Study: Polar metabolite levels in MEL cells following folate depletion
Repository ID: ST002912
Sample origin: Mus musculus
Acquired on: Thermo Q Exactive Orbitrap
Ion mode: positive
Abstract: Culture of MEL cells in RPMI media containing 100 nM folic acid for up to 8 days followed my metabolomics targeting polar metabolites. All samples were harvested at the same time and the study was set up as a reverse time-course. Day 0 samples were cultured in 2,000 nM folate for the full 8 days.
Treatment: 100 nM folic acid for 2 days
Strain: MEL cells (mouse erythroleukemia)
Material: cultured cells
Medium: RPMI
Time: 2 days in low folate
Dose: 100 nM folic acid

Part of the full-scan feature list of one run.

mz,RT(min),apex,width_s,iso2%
726.011,11.01,1.9e5,9,-
706.369,11.01,1.7e5,11,-
168.138,11.01,1.5e5,253,-
706.082,11.01,1.5e5,32,-
227.115,11.01,1.5e5,11,-
649.972,11.01,1.3e5,9,-
708.512,11.01,1.2e5,37,-
450.018,11.01,1.1e5,26,-
658.900,11.01,1.1e5,11,-
203.052,11.01,1.1e5,14,-
130.933,11.01,1.1e5,14,-
308.075,11.01,1.0e5,25,-
240.142,11.01,1.0e5,100,-
82.014,11.01,9.1e4,14,-
251.629,11.01,8.4e4,7,-
746.604,11.01,7.6e4,48,-
611.975,11.01,7.3e4,14,-
508.019,11.03,6.7e5,17,-
339.344,11.03,1.9e5,166,-
463.097,11.03,1.1e5,13,-
794.058,11.05,4.2e5,14,-
291.047,11.05,3.4e5,14,-
313.029,11.05,1.5e5,23,-
336.105,11.05,9.5e4,24,-
816.028,11.05,9.1e4,11,-
370.098,11.05,8.9e4,8,-
293.991,11.05,8.3e4,10,-
832.006,11.05,7.4e4,9,-
465.983,11.05,7.3e4,10,-
417.039,11.05,7.3e4,18,-
325.010,11.05,7.2e4,9,-
366.037,11.07,1.5e5,11,-
205.082,11.09,8.0e5,16,-
617.822,11.09,1.2e5,16,-
212.087,11.09,7.9e4,21,-
276.155,11.11,2.4e5,14,-
309.045,11.13,5.4e5,13,-
349.074,11.13,2.9e5,28,-
423.117,11.13,2.5e5,10,-
304.161,11.13,2.3e5,13,-
